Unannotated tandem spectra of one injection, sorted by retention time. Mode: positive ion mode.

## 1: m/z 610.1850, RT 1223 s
- (147.0660,4%)
- (149.0454,18%)
- (221.0851,33%)
- (239.0960,11%)
- (266.9999,13%)
- (281.0522,21%)
- (285.0107,28%)
- (299.0627,17%)
- (326.9662,3%)
- (344.9772,5%)
- (355.0712,100%)
- (400.9859,16%)
- (415.0385,10%)
- (418.9971,5%)

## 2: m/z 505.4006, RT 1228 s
- (97.1024,32%)
- (111.8562,31%)
- (151.0971,100%)
- (209.7627,25%)
- (228.7706,26%)
- (265.0904,27%)
- (297.1869,34%)
- (343.1922,38%)
- (405.7985,24%)
- (447.2898,57%)

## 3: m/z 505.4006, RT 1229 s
- (151.1429,8%)
- (213.0747,2%)
- (253.1613,2%)
- (313.2968,2%)
- (319.3840,7%)
- (320.3436,3%)
- (331.2841,2%)
- (337.2544,2%)
- (341.3163,2%)
- (375.1494,3%)
- (393.3166,3%)
- (403.4305,2%)
- (405.3307,2%)
- (411.3662,3%)
- (412.9570,2%)
- (417.4651,5%)
- (424.7381,3%)
- (429.3359,2%)
- (432.9732,2%)
- (443.4373,2%)
- (445.3537,10%)
- (447.2014,28%)
- (448.2809,3%)
- (449.4826,5%)
- (459.4227,3%)
- (460.9685,2%)
- (469.4878,3%)
- (470.3033,2%)
- (471.4770,2%)
- (474.5345,2%)
- (485.4966,2%)
- (487.3995,30%)
- (488.3346,19%)
- (497.0022,42%)
- (497.7875,2%)
- (505.4034,100%)

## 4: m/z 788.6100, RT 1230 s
- (184.0600,100%)
- (185.0389,26%)
- (186.1107,12%)
- (771.7035,4%)

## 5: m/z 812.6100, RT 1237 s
- (184.0078,100%)
- (184.9984,9%)
- (186.0071,3%)
- (752.4918,6%)
- (753.5668,14%)

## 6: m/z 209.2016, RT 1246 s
- (113.1463,12%)
- (124.1476,28%)
- (139.1252,34%)
- (149.1116,67%)
- (153.1773,17%)
- (163.1357,6%)
- (167.1002,44%)
- (181.2051,5%)
- (191.1212,100%)
- (192.2003,39%)

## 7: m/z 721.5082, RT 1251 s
- (223.1803,20%)
- (283.3364,65%)
- (284.3024,50%)
- (341.1969,23%)
- (343.1499,19%)
- (373.1218,20%)
- (383.3493,30%)
- (402.0000,19%)
- (463.0790,27%)
- (479.2003,31%)
- (493.6547,40%)
- (501.2466,20%)
- (521.4520,46%)
- (522.6041,31%)
- (531.2303,35%)
- (533.5007,28%)
- (547.4010,20%)
- (571.5129,23%)
- (591.4446,52%)
- (595.5727,28%)
- (596.9792,31%)
- (607.4911,24%)
- (620.5507,19%)
- (635.8090,25%)
- (636.6607,27%)
- (644.6423,26%)
- (660.5052,42%)
- (661.4325,77%)
- (662.4670,24%)
- (663.5588,85%)
- (683.6575,20%)
- (685.4821,100%)
- (696.4220,22%)
- (703.0627,50%)
- (703.8494,63%)
- (704.7291,28%)

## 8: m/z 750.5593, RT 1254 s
- (125.0006,3%)
- (184.0740,100%)
- (185.0774,20%)
- (186.0776,6%)
- (551.3253,5%)

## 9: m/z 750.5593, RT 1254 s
- (184.0870,100%)
- (185.1216,15%)
- (186.2377,5%)
- (479.4340,3%)
- (496.4500,7%)
- (609.6830,5%)
- (620.6527,3%)
- (625.7386,14%)
- (626.6655,15%)
- (663.5045,42%)
- (690.5505,7%)
- (691.6067,6%)
- (692.4780,4%)
- (693.5905,4%)
- (718.6670,4%)
- (732.7310,10%)

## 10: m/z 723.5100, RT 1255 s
- (599.5047,19%)
- (608.5084,6%)
- (663.5096,56%)
- (664.5460,100%)
- (705.3819,21%)
- (706.6304,18%)

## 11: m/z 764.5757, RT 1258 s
- (102.1278,100%)
- (184.0739,6%)

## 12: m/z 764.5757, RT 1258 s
- (184.1001,44%)
- (262.2315,8%)
- (378.3237,14%)
- (387.3167,15%)
- (404.3862,26%)
- (582.3773,8%)
- (583.6995,37%)
- (584.6770,9%)
- (601.6843,26%)
- (614.5419,9%)
- (663.5648,100%)
- (665.3376,12%)
- (679.2711,16%)
- (703.4280,8%)
- (704.3810,26%)
- (705.6899,7%)
- (706.7107,26%)
- (715.5872,16%)
- (720.5645,9%)
- (728.5168,16%)
- (746.6008,57%)
- (747.3037,19%)
- (748.5482,13%)

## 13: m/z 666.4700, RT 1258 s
- (440.2061,8%)
- (441.2131,9%)
- (442.2128,8%)
- (496.2708,29%)
- (497.2742,100%)
- (498.2767,95%)
- (552.3357,9%)
- (553.3362,65%)
- (554.3392,92%)
- (609.3962,9%)
- (610.4022,37%)

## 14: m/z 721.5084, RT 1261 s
- (175.1803,37%)
- (184.1733,57%)
- (255.2433,82%)
- (303.3430,27%)
- (312.2614,13%)
- (325.3482,8%)
- (343.2620,50%)
- (359.1604,58%)
- (419.4697,14%)
- (421.3772,11%)
- (436.1253,24%)
- (467.3500,19%)
- (501.2555,37%)
- (521.5728,25%)
- (547.5390,19%)
- (563.3589,25%)
- (575.1868,33%)
- (593.4508,19%)
- (603.1695,79%)
- (609.6240,20%)
- (636.2513,42%)
- (659.3394,52%)
- (661.6199,22%)
- (662.6525,44%)
- (663.7055,100%)
- (668.5005,15%)
- (679.5412,22%)
- (702.7291,36%)
- (703.4335,52%)

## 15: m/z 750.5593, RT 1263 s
- (184.0740,100%)
- (185.0773,20%)
- (186.0783,5%)
- (232.1170,3%)

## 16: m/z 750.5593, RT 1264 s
- (184.1013,100%)
- (185.0175,31%)
- (364.4067,5%)
- (390.3309,9%)
- (496.3204,7%)
- (563.1947,5%)
- (591.3570,5%)
- (608.4628,11%)
- (609.5854,34%)
- (620.3640,6%)
- (624.3945,5%)
- (625.6718,23%)
- (626.6348,31%)
- (627.5226,6%)
- (635.3777,4%)
- (646.4236,5%)
- (662.8939,5%)
- (663.6782,47%)
- (665.1330,12%)
- (665.9600,5%)
- (674.8494,6%)
- (683.4412,4%)
- (689.5908,10%)
- (690.4656,15%)
- (691.6333,14%)
- (692.6423,5%)
- (706.1703,10%)
- (707.4247,33%)
- (709.2203,8%)
- (714.7299,10%)
- (715.6583,8%)
- (718.6846,4%)
- (731.7088,9%)
- (732.5353,17%)
- (733.7038,17%)
- (734.9006,6%)

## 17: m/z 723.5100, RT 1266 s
- (184.1018,40%)
- (185.1449,9%)
- (259.1998,4%)
- (309.2343,6%)
- (335.2764,5%)
- (379.3588,4%)
- (381.1409,4%)
- (407.1599,4%)
- (425.2218,5%)
- (519.3425,4%)
- (523.1153,5%)
- (536.2837,7%)
- (537.3669,4%)
- (563.5001,5%)
- (576.6558,4%)
- (589.8938,5%)
- (592.5575,4%)
- (593.5024,26%)
- (598.5921,8%)
- (599.5847,36%)
- (607.2795,4%)
- (623.1489,8%)
- (625.4672,14%)
- (633.5186,8%)
- (662.4457,6%)
- (663.4311,44%)
- (664.4060,68%)
- (665.4365,18%)
- (678.9907,4%)
- (680.5815,7%)
- (687.4312,5%)
- (691.7133,5%)
- (693.7429,6%)
- (704.6581,16%)
- (705.5089,100%)
- (706.4943,92%)

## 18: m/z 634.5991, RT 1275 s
- (133.0864,92%)
- (151.0971,10%)
- (177.1127,20%)
- (195.1233,11%)
- (239.1498,100%)

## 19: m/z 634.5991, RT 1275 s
- (133.0325,3%)
- (239.1133,100%)
- (421.3369,24%)
- (435.3531,23%)
- (617.4276,8%)

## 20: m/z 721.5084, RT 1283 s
- (184.0168,61%)
- (185.0659,6%)
- (283.2794,2%)
- (533.3544,3%)
- (537.3878,2%)
- (547.3450,2%)
- (549.4720,2%)
- (563.4318,3%)
- (571.4695,3%)
- (591.4452,5%)
- (622.9470,2%)
- (636.4005,4%)
- (637.2828,2%)
- (647.3475,4%)
- (661.3113,8%)
- (662.2416,2%)
- (663.3099,4%)
- (677.0740,2%)
- (683.1358,2%)
- (685.4832,2%)
- (703.4763,15%)
- (704.5771,4%)
- (721.5045,100%)

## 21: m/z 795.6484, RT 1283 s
- (97.1009,4%)
- (146.9822,23%)
- (184.0739,100%)
- (185.0774,10%)
- (513.3416,7%)
- (589.5631,3%)
- (590.5598,15%)
- (612.5457,13%)
- (654.5556,8%)
- (736.5365,32%)

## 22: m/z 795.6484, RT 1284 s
- (184.0610,7%)
- (653.6065,6%)
- (654.6082,79%)
- (735.6105,27%)
- (736.5986,100%)
- (795.6455,47%)

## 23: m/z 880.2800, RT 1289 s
- (163.0612,3%)
- (223.0646,3%)
- (237.0802,100%)
- (238.0810,24%)
- (239.0767,23%)
- (311.0986,6%)

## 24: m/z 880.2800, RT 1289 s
- (237.0924,11%)
- (830.6959,16%)
- (831.3267,100%)

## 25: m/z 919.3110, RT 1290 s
- (191.2182,9%)
- (297.1804,8%)
- (307.2579,41%)
- (308.3518,41%)
- (309.3500,40%)
- (310.3092,24%)
- (313.3459,29%)
- (457.1639,9%)
- (479.5397,10%)
- (492.4740,36%)
- (517.9913,10%)
- (589.3159,10%)
- (643.4850,9%)
- (661.3582,9%)
- (668.7313,11%)
- (701.5184,11%)
- (705.4321,9%)
- (761.7631,9%)
- (768.7194,79%)
- (769.7400,43%)
- (789.2447,10%)
- (799.1030,18%)
- (818.7406,85%)
- (820.5974,11%)
- (833.7271,12%)
- (834.8062,100%)
- (844.6718,19%)
- (856.1049,12%)
- (858.7487,32%)
- (859.7375,37%)
- (860.6832,26%)
- (861.5910,44%)
- (882.8684,10%)
- (900.6734,22%)
- (901.7307,30%)
- (902.6824,10%)

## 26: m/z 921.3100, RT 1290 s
- (307.1050,35%)
- (313.1925,24%)
- (519.4412,40%)
- (532.1292,24%)
- (575.4470,31%)
- (618.4221,34%)
- (621.0867,56%)
- (622.3515,31%)
- (635.5718,47%)
- (737.6359,40%)
- (757.0154,27%)
- (770.6451,45%)
- (777.3398,57%)
- (782.4516,32%)
- (792.2715,32%)
- (801.6218,30%)
- (802.6212,26%)
- (819.7272,47%)
- (820.6211,55%)
- (823.7102,29%)
- (836.0345,33%)
- (836.8951,23%)
- (837.9647,45%)
- (848.9583,29%)
- (855.5573,59%)
- (858.6983,39%)
- (860.4199,39%)
- (861.5854,80%)
- (862.6727,55%)
- (863.5117,41%)
- (889.6050,37%)
- (900.2397,24%)
- (903.1902,80%)
- (903.8309,100%)
- (904.6307,60%)
- (913.1378,43%)

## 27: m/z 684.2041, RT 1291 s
- (147.0661,7%)
- (149.0453,27%)
- (167.0560,4%)
- (207.0329,8%)
- (221.0850,46%)
- (223.0643,6%)
- (225.0436,28%)
- (239.0958,14%)
- (266.9998,9%)
- (281.0520,18%)
- (285.0106,18%)
- (295.1041,4%)
- (299.0626,13%)
- (341.0189,100%)
- (355.0710,68%)
- (359.0297,78%)
- (400.9858,16%)
- (415.0391,3%)
- (418.9970,5%)
- (429.0900,41%)
- (475.0049,7%)

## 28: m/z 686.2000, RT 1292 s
- (147.0660,14%)
- (149.0453,60%)
- (151.0422,10%)
- (167.0559,10%)
- (207.0329,14%)
- (221.0851,79%)
- (222.0855,22%)
- (223.0806,22%)
- (225.0439,47%)
- (226.0439,12%)
- (227.0397,13%)
- (239.0955,19%)
- (266.9997,11%)
- (281.0523,24%)
- (282.0527,9%)
- (283.0490,12%)
- (285.0108,22%)
- (286.0110,9%)
- (287.0077,14%)
- (299.0628,15%)
- (301.0599,9%)
- (341.0188,100%)
- (342.0195,55%)
- (343.0165,100%)
- (355.0712,65%)
- (356.0714,40%)
- (357.0689,66%)
- (359.0300,79%)
- (360.0301,49%)
- (361.0274,83%)
- (400.9862,11%)
- (402.9835,19%)
- (429.0897,30%)
- (430.0906,26%)
- (431.0881,51%)
- (477.0018,11%)

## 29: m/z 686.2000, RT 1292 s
- (341.0139,8%)
- (342.1046,5%)
- (343.0083,8%)
- (355.0988,12%)
- (356.1052,9%)
- (357.0857,16%)
- (429.0917,43%)
- (430.1248,41%)
- (431.0948,100%)
- (447.1720,4%)

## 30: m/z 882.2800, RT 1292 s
- (163.0609,4%)
- (223.0645,5%)
- (237.0801,100%)
- (238.0809,43%)
- (239.0767,60%)
- (240.0774,10%)
- (311.0992,4%)
- (313.0965,5%)

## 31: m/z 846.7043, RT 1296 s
- (281.2763,8%)
- (283.2523,91%)
- (283.8913,3%)
- (309.2691,100%)
- (311.2663,12%)

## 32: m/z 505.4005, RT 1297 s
- (170.9959,7%)
- (281.1608,7%)
- (283.1800,7%)
- (299.1710,6%)
- (355.2483,8%)
- (357.1737,7%)
- (362.1740,7%)
- (373.2521,11%)
- (375.2559,10%)
- (379.4249,8%)
- (389.1421,8%)
- (405.2839,10%)
- (411.9893,8%)
- (417.3620,24%)
- (420.1484,10%)
- (421.1092,22%)
- (423.2587,8%)
- (428.7141,8%)
- (429.3711,9%)
- (431.2527,7%)
- (432.2504,7%)
- (435.3546,7%)
- (445.4276,35%)
- (446.3731,11%)
- (447.2548,52%)
- (461.2633,9%)
- (463.4949,14%)
- (469.2839,17%)
- (470.3372,9%)
- (471.3373,9%)
- (475.2180,10%)
- (487.4025,100%)
- (488.3265,60%)
- (496.9012,95%)
- (497.5142,23%)
- (499.1942,7%)

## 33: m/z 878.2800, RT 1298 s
- (237.0795,15%)
- (607.2585,4%)
- (818.6380,14%)
- (819.6387,6%)
- (827.8186,4%)
- (828.6818,12%)
- (829.2915,100%)

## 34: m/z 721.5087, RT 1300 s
- (184.0739,100%)
- (338.3783,9%)
- (491.6574,8%)
- (513.2533,8%)
- (582.0322,9%)
- (651.3450,9%)

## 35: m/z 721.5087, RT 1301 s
- (184.1125,65%)
- (227.1738,12%)
- (345.1514,12%)
- (359.1704,18%)
- (407.3718,14%)
- (437.3853,12%)
- (455.2696,16%)
- (479.2042,14%)
- (531.2863,14%)
- (533.4061,14%)
- (535.3105,23%)
- (545.3326,18%)
- (571.4352,16%)
- (573.5633,16%)
- (589.2664,29%)
- (591.5071,51%)
- (607.5433,13%)
- (609.4135,14%)
- (619.5746,15%)
- (636.4122,19%)
- (647.4160,21%)
- (658.3041,13%)
- (661.4956,100%)
- (662.3318,15%)
- (663.4229,66%)
- (665.6950,11%)
- (677.3282,20%)
- (679.4832,29%)
- (685.5092,20%)
- (689.5570,12%)
- (691.7753,18%)
- (693.1982,12%)
- (703.1166,89%)
- (703.8201,62%)
- (704.6400,51%)
- (712.6188,17%)

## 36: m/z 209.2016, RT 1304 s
- (110.1271,7%)
- (123.1407,4%)
- (124.1613,23%)
- (135.1299,4%)
- (138.1796,4%)
- (149.0297,54%)
- (152.1647,65%)
- (163.0719,8%)
- (165.1909,4%)
- (167.1152,40%)
- (168.0611,4%)
- (177.1955,4%)
- (181.1507,12%)
- (182.2098,76%)
- (191.1396,100%)

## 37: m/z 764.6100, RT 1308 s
- (184.0621,100%)
- (185.0512,25%)
- (186.0756,9%)
- (640.6279,3%)

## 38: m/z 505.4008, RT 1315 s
- (117.1596,40%)
- (151.0897,42%)
- (246.7477,49%)
- (295.2104,46%)
- (301.2620,44%)
- (312.1518,41%)
- (328.2963,46%)
- (446.2807,84%)
- (446.4177,43%)
- (447.2904,100%)
- (457.2905,52%)
- (469.3892,46%)

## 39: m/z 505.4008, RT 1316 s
- (123.0341,8%)
- (166.1185,5%)
- (217.2679,6%)
- (253.1599,5%)
- (265.2437,4%)
- (283.1468,6%)
- (311.3107,4%)
- (318.2531,6%)
- (319.3163,6%)
- (347.3830,6%)
- (363.3752,8%)
- (364.3569,24%)
- (371.1043,5%)
- (378.0620,4%)
- (406.3788,5%)
- (407.3384,18%)
- (415.4437,6%)
- (417.2159,6%)
- (421.0714,7%)
- (423.0823,7%)
- (425.7153,10%)
- (427.2342,5%)
- (429.4142,6%)
- (431.2209,7%)
- (445.3719,21%)
- (446.4521,17%)
- (447.2980,54%)
- (448.3130,6%)
- (449.4358,8%)
- (459.7491,5%)
- (463.3346,10%)
- (470.3432,5%)
- (487.3860,70%)
- (488.3347,37%)
- (496.8402,100%)
- (497.4937,17%)

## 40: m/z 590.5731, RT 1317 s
- (133.0725,3%)
- (195.1127,100%)
- (377.3091,44%)
- (391.3186,41%)
- (573.4249,4%)

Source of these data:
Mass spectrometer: LTQ Velos ETD
This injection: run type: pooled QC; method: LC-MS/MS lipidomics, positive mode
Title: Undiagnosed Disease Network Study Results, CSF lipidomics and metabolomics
